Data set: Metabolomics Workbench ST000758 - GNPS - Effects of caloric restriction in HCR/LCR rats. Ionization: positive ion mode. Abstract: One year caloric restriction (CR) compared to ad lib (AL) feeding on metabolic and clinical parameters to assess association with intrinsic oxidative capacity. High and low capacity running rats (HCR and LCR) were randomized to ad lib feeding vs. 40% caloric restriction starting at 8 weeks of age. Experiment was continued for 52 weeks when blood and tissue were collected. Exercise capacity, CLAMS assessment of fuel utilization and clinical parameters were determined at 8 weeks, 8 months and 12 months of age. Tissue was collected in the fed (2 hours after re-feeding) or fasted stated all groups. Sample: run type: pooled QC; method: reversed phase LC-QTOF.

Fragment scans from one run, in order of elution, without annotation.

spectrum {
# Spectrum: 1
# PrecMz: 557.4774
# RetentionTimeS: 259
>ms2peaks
59.064(119),
167.154(200),
219.206(305),
413.262(909),
465.431(742),
497.225(115),
497.324(230),
540.433(999)
}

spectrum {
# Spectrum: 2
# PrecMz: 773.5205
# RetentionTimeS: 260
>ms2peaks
184.073(577),
219.177(69),
383.231(45),
383.333(999),
391.284(184),
667.207(180),
675.343(181),
700.352(245),
713.365(124),
713.399(124),
715.409(124),
737.361(126),
755.545(181)
}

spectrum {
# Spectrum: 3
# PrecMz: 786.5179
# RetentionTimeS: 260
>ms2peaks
59.063(55),
184.072(79),
379.209(19),
396.273(6),
396.290(20),
645.494(8),
726.365(6),
768.553(112),
786.514(999)
}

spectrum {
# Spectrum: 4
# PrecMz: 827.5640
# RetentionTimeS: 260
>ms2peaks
88.109(41),
100.121(44),
184.075(298),
391.174(43),
392.288(72),
413.256(223),
437.348(459),
478.375(96),
478.399(96),
543.409(153),
705.388(233),
730.547(237),
767.455(425),
767.498(122),
767.551(182),
809.577(999)
}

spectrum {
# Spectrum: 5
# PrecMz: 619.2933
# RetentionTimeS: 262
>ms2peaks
117.014(25),
228.264(6),
306.928(14),
321.238(9),
366.804(7),
439.200(6),
516.964(7),
517.323(9),
533.215(7),
558.975(7),
559.262(7),
563.241(7),
589.282(103),
617.314(12),
619.294(999)
}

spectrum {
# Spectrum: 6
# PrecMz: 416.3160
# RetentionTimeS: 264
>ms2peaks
107.051(120),
133.065(38),
135.079(385),
169.084(69),
191.142(270),
193.125(186),
247.209(66),
249.184(94),
287.164(448),
299.163(95),
319.278(106),
343.227(722),
381.333(51),
398.296(39),
399.255(544),
399.291(39),
399.335(325),
416.314(999)
}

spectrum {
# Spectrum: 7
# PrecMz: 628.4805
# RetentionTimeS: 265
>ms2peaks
119.084(51),
133.064(30),
177.091(286),
223.063(46),
266.995(42),
281.056(77),
285.009(36),
297.083(56),
341.017(76),
355.072(338),
371.099(307),
415.221(28),
443.705(33),
445.113(62),
477.350(43),
611.424(274),
611.477(89),
628.478(999)
}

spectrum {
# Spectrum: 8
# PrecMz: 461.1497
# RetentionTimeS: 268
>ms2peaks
149.060(138),
177.055(338),
179.070(72),
195.063(43),
233.121(52),
266.991(37),
296.958(68),
355.063(42),
355.076(106),
365.180(151),
371.106(87),
383.190(50),
401.337(45),
419.352(999),
425.338(76),
430.757(64),
443.351(926),
443.390(59)
}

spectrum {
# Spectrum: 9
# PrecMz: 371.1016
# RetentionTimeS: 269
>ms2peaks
59.064(236),
71.087(43),
73.048(97),
129.053(158),
147.063(47),
207.030(74),
241.186(60),
250.963(92),
266.998(560),
268.977(158),
281.048(161),
284.994(130),
285.018(152),
353.102(72),
354.362(145),
355.066(999),
355.085(140),
371.105(435)
}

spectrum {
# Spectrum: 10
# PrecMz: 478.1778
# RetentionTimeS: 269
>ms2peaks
73.049(43),
88.113(494),
207.031(151),
209.015(53),
221.083(209),
223.065(218),
225.045(81),
239.097(35),
265.019(37),
266.998(225),
268.979(41),
281.051(628),
285.015(53),
297.081(337),
299.061(129),
355.070(712),
371.101(999),
478.176(251)
}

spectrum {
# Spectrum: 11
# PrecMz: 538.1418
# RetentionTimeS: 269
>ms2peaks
88.115(33),
191.000(37),
207.031(288),
223.063(999),
225.043(343),
281.050(962),
297.079(142),
299.059(683),
299.081(61),
415.048(108),
503.089(149),
503.111(159),
521.099(158),
521.119(414),
538.144(599)
}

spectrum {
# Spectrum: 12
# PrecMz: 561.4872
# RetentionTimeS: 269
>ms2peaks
116.087(25),
321.285(31),
400.286(47),
435.359(24),
441.311(98),
475.308(114),
489.282(13),
501.103(13),
501.332(65),
517.270(66),
525.460(13),
534.295(65),
534.318(27),
544.511(14),
561.486(999)
}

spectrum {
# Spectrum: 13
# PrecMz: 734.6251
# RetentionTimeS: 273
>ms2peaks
59.063(49),
285.167(108),
327.080(72),
360.319(69),
391.272(60),
396.395(78),
397.292(999),
397.400(184),
415.301(329),
609.265(47),
674.425(39),
734.622(569)
}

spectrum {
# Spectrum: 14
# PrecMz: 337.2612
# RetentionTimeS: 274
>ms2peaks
59.065(41),
157.013(67),
174.939(105),
279.100(266),
319.237(190),
337.259(999)
}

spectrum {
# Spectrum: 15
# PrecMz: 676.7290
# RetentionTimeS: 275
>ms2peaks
303.304(65),
304.307(57),
321.314(118),
322.318(120),
338.342(999),
339.345(966)
}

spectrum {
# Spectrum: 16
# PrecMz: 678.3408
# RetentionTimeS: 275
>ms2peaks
303.303(43),
304.308(78),
321.316(90),
322.320(130),
323.324(90),
338.341(545),
339.344(999),
340.347(867),
341.089(47),
341.354(170)
}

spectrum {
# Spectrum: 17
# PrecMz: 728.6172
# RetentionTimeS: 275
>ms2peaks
113.133(36),
149.023(333),
167.034(113),
261.148(43),
279.159(101),
391.283(999)
}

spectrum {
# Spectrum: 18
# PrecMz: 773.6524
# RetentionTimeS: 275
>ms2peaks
184.073(42),
376.285(91),
394.296(32),
435.404(62),
436.306(999),
436.406(76),
454.315(54),
711.461(36)
}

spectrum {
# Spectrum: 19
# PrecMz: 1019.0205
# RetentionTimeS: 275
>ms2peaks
343.348(48),
344.349(999),
681.682(770),
1019.016(126)
}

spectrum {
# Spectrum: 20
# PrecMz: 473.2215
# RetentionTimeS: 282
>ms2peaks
147.020(86),
165.030(38),
229.001(38),
305.035(41),
361.096(111),
361.192(30),
417.158(999),
473.220(465)
}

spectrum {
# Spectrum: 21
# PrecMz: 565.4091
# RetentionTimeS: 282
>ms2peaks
215.143(43),
223.052(222),
241.060(35),
271.203(56),
279.114(140),
297.125(35),
335.177(69),
397.061(76),
453.122(210),
509.184(999)
}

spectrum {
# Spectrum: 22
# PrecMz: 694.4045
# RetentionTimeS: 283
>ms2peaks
74.099(88),
579.535(490),
621.289(15),
621.314(79),
692.157(21),
694.397(999)
}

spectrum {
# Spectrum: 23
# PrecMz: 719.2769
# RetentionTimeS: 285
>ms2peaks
184.073(141),
279.013(9),
385.105(14),
451.146(12),
463.326(6),
471.112(10),
621.195(9),
659.245(10),
659.262(24),
677.270(29),
689.407(6),
701.541(6),
701.567(18),
716.955(6),
717.005(6),
719.277(999)
}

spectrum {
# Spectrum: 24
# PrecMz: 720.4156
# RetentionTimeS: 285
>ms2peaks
100.113(139),
184.074(114),
185.076(18),
385.095(19),
451.157(10),
466.349(11),
621.314(111),
660.254(9),
660.287(22),
660.401(6),
678.274(16),
689.917(13),
702.538(23),
718.073(7),
720.411(999)
}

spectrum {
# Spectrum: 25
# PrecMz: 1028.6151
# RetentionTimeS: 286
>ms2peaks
509.184(48),
565.246(78),
621.309(999),
638.335(329),
1028.613(103)
}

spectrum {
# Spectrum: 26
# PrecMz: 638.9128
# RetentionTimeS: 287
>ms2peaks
215.142(50),
223.051(155),
271.205(117),
279.114(164),
280.117(31),
335.177(184),
336.180(48),
397.059(59),
433.153(35),
453.121(261),
454.126(74),
509.183(716),
510.187(287),
565.246(502),
566.250(248),
621.306(999),
622.311(879)
}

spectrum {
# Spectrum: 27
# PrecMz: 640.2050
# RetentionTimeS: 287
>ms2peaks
223.052(32),
279.115(31),
280.118(36),
336.181(45),
337.183(37),
454.126(58),
455.130(66),
509.185(38),
510.188(184),
511.192(268),
566.251(92),
567.253(280),
622.312(119),
623.314(999)
}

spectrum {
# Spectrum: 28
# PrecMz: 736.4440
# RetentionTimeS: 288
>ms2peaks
74.097(13),
116.144(409),
184.067(43),
263.237(13),
509.190(19),
621.308(59),
622.309(21),
623.312(42),
623.343(78),
627.322(15),
676.412(55),
719.481(30),
736.443(999)
}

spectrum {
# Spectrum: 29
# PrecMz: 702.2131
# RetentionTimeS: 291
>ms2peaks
184.073(401),
223.063(132),
266.998(91),
281.051(143),
297.082(92),
299.059(35),
315.092(33),
341.017(225),
355.070(574),
359.028(50),
371.100(560),
429.087(385),
445.119(392),
519.137(39),
643.291(103),
644.295(393),
667.175(124),
702.211(999)
}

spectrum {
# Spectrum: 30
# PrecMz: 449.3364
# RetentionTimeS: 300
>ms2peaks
59.063(844),
449.338(999)
}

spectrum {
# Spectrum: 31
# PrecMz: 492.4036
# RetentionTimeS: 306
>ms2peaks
88.115(40),
102.129(999),
117.073(46),
236.238(44),
251.046(234),
307.112(357),
325.207(51),
363.172(695),
419.232(529),
419.257(58),
475.297(875),
475.331(218),
492.399(856)
}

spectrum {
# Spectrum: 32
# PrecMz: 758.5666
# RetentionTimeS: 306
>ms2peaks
184.072(149),
514.464(29),
515.465(30),
638.457(34),
639.452(84),
697.514(39),
698.525(534),
699.449(16),
758.562(999)
}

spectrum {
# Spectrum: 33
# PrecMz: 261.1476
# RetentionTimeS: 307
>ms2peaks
98.977(999),
99.979(404),
140.004(33),
141.002(132),
141.046(99),
159.003(246),
159.033(271),
159.997(35),
178.028(149),
178.047(74),
219.064(165)
}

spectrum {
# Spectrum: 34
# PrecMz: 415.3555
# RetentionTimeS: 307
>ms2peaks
67.057(17),
85.066(38),
103.129(62),
151.074(520),
177.088(380),
191.103(254),
196.915(86),
205.122(88),
205.140(58),
256.961(98),
256.987(164),
303.089(142),
341.305(517),
355.750(193),
359.314(39),
364.735(234),
415.357(999)
}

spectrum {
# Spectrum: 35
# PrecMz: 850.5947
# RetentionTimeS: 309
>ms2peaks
184.072(201),
832.582(999),
850.590(986)
}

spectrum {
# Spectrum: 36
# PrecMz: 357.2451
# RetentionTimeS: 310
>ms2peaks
59.062(82),
81.070(64),
118.917(77),
118.929(39),
134.114(62),
136.932(41),
162.946(680),
180.957(167),
184.072(108),
184.078(48),
236.236(317),
240.023(247),
264.274(202),
340.347(196),
340.361(278),
348.244(999)
}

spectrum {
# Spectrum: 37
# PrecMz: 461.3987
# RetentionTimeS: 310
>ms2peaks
131.083(34),
175.148(40),
177.091(258),
177.123(20),
191.143(145),
345.302(111),
387.372(382),
419.347(275),
429.376(475),
461.396(999)
}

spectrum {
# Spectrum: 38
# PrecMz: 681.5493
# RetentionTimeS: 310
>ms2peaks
184.075(8),
468.474(23),
492.477(26),
498.482(153),
608.386(8),
621.326(20),
622.477(244),
639.322(21),
681.549(999)
}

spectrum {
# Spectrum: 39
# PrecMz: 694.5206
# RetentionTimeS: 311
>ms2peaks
280.265(15),
407.264(34),
474.468(66),
492.475(90),
498.474(58),
579.538(420),
580.220(13),
616.173(18),
654.407(42),
664.990(114),
677.596(19),
694.518(999)
}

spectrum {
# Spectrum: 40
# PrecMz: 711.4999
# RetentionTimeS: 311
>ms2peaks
59.063(60),
184.074(16),
492.522(69),
614.475(38),
711.492(999)
}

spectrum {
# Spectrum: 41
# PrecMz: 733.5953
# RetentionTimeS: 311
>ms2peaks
184.075(440),
414.296(50),
675.542(999),
715.605(55),
733.589(377)
}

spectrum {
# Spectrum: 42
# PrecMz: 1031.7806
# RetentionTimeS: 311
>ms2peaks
474.472(18),
492.495(49),
623.333(34),
675.540(18),
680.387(18),
682.559(13),
694.523(120),
695.023(36),
697.550(9),
698.545(18),
701.509(10),
786.038(9),
837.485(15),
969.643(5),
971.446(16),
1011.310(5),
1031.783(999)
}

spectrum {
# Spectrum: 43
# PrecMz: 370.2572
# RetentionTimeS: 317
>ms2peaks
67.052(13),
69.073(18),
86.097(40),
118.920(18),
121.095(13),
136.932(18),
162.947(231),
163.156(12),
180.954(72),
184.079(52),
222.020(60),
240.032(53),
262.254(116),
318.236(16),
353.299(11),
353.338(98),
361.253(299),
370.258(999)
}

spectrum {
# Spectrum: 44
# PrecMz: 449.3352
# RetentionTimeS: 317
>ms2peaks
59.063(756),
271.116(23),
389.033(42),
419.241(240),
449.340(999)
}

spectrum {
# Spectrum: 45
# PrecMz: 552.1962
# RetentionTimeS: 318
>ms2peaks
207.031(330),
221.086(64),
223.063(999),
225.044(226),
265.021(53),
266.996(140),
281.049(694),
285.008(52),
299.062(179),
313.113(214),
341.020(317),
355.069(463),
359.024(61),
371.100(280),
429.088(596),
445.119(665),
535.168(133),
552.198(345)
}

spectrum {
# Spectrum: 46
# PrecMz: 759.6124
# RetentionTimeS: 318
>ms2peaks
184.073(300),
701.559(999)
}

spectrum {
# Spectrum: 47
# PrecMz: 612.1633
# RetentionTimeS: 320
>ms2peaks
207.033(95),
223.062(322),
225.038(48),
265.022(33),
266.997(33),
281.051(983),
297.082(770),
299.061(339),
355.069(999),
371.103(64),
373.083(116),
400.985(83),
489.048(78),
505.089(109),
595.135(346),
612.159(748)
}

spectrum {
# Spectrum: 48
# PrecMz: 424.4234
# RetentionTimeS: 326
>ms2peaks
59.062(933),
149.022(156),
239.147(278),
250.252(82),
261.145(63),
355.249(98),
364.256(999),
364.761(260),
366.374(50),
373.267(113),
389.378(77),
393.238(103),
407.282(105),
407.308(52),
407.349(78),
407.366(78),
418.202(79),
424.426(181)
}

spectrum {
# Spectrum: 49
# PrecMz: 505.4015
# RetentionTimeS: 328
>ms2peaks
59.062(999),
81.073(63),
391.351(93),
392.238(718),
445.372(446)
}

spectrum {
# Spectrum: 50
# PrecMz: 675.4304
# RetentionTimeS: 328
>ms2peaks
125.005(17),
184.074(317),
615.187(32),
617.179(22),
645.474(22),
657.509(11),
675.424(999)
}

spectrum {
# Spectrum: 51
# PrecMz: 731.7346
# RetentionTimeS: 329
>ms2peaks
125.000(34),
184.073(607),
185.077(111),
186.074(31),
331.335(96),
349.342(113),
366.372(999),
366.393(47),
386.988(40),
392.288(50),
696.576(159),
711.522(67),
714.578(54),
731.738(347)
}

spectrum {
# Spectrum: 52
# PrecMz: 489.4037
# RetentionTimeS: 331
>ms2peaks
59.063(158),
489.399(999)
}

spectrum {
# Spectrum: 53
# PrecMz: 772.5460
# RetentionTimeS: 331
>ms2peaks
184.073(129),
496.340(8),
653.471(29),
711.551(6),
712.550(131),
741.519(6),
772.549(999)
}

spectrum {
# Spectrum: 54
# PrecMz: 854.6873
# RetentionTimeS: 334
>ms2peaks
149.023(174),
167.033(62),
184.073(31),
261.147(52),
279.158(72),
391.284(999),
408.312(64),
429.372(271),
447.333(37),
447.350(144),
464.404(50),
810.486(77),
810.531(32),
836.603(67),
836.631(52),
854.686(88)
}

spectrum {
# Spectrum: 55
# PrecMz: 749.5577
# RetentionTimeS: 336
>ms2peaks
184.074(20),
450.298(14),
502.328(23),
547.465(9),
566.490(133),
635.417(6),
690.480(180),
691.558(6),
749.552(999)
}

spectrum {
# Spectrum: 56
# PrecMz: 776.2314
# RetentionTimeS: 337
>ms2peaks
184.074(81),
223.065(52),
267.000(50),
281.051(111),
297.083(61),
341.017(99),
355.070(311),
371.102(354),
415.036(35),
429.089(182),
445.121(189),
503.107(125),
519.142(52),
593.455(202),
717.447(238),
730.542(95),
741.195(146),
776.229(999)
}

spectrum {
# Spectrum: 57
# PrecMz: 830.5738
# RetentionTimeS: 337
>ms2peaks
184.073(138),
427.258(24),
450.223(15),
455.189(12),
506.252(12),
558.294(10),
573.307(18),
605.408(56),
637.389(13),
645.432(13),
693.358(12),
731.539(13),
754.475(11),
770.503(13),
771.485(10),
786.500(180),
812.608(123),
830.569(999)
}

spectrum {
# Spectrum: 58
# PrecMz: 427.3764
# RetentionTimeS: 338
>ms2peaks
121.102(173),
139.114(519),
185.119(999),
203.130(202),
315.253(391),
410.396(437),
410.425(669)
}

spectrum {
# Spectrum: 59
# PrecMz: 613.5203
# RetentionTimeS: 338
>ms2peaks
203.174(25),
223.068(53),
281.055(20),
281.071(10),
298.092(31),
327.291(205),
356.063(33),
356.080(33),
596.138(58),
613.516(999)
}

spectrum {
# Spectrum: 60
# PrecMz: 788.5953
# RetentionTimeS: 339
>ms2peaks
184.072(133),
730.533(999),
788.591(326)
}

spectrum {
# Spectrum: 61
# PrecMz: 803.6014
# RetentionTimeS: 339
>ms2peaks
219.174(999),
220.177(813),
221.180(206),
730.470(42),
786.530(320)
}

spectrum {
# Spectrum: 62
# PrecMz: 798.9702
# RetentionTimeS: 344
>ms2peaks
149.023(234),
167.035(97),
184.074(617),
219.174(67),
261.154(55),
279.167(132),
391.284(999),
526.352(34),
727.584(61),
780.535(210),
780.565(42),
780.596(283)
}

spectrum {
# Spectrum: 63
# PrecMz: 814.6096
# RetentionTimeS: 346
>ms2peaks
184.073(137),
756.552(999),
814.602(215)
}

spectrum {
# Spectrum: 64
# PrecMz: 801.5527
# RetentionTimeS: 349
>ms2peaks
219.174(639),
784.521(120),
801.547(999)
}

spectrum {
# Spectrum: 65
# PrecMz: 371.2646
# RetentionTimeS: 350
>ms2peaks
104.106(23),
109.112(29),
111.045(17),
118.922(59),
129.056(21),
136.932(25),
162.947(322),
180.957(114),
184.072(21),
222.018(27),
239.142(19),
240.028(69),
259.195(16),
264.268(180),
294.211(30),
354.374(175),
362.258(440),
371.264(999)
}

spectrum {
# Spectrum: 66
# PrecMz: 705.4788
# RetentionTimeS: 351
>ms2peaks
184.074(999),
185.076(435),
186.078(199),
687.569(59),
703.318(36)
}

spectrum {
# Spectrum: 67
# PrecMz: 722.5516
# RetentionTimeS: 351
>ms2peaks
184.072(18),
264.270(7),
280.263(16),
371.264(6),
462.796(18),
502.500(77),
520.508(87),
638.422(10),
652.436(5),
682.448(23),
693.006(72),
693.516(13),
720.214(6),
720.240(6),
722.547(999)
}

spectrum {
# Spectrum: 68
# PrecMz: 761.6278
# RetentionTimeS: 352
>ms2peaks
184.072(272),
703.572(999)
}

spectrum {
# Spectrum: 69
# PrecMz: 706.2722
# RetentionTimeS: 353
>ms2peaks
184.073(999),
185.077(265),
186.078(198)
}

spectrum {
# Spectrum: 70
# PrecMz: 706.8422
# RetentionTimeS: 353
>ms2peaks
184.074(999),
185.077(261),
186.078(213)
}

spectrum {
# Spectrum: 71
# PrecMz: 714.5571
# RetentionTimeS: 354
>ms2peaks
184.073(389),
502.494(51),
520.499(49),
542.493(134),
573.486(999),
599.509(38),
666.476(238),
685.027(31),
703.572(571),
704.570(48),
707.533(41)
}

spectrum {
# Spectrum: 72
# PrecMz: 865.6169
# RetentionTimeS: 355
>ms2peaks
184.073(95),
521.513(35),
522.514(32),
806.569(60),
807.571(999),
847.627(106),
865.625(274)
}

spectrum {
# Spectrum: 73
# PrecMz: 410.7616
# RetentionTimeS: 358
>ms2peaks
149.024(72),
150.027(57),
163.014(45),
319.195(999),
320.201(31),
337.204(222),
345.209(52),
393.292(62),
410.764(381)
}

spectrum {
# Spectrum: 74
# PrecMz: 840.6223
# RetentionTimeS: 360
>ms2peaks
184.073(119),
782.567(999),
840.613(328)
}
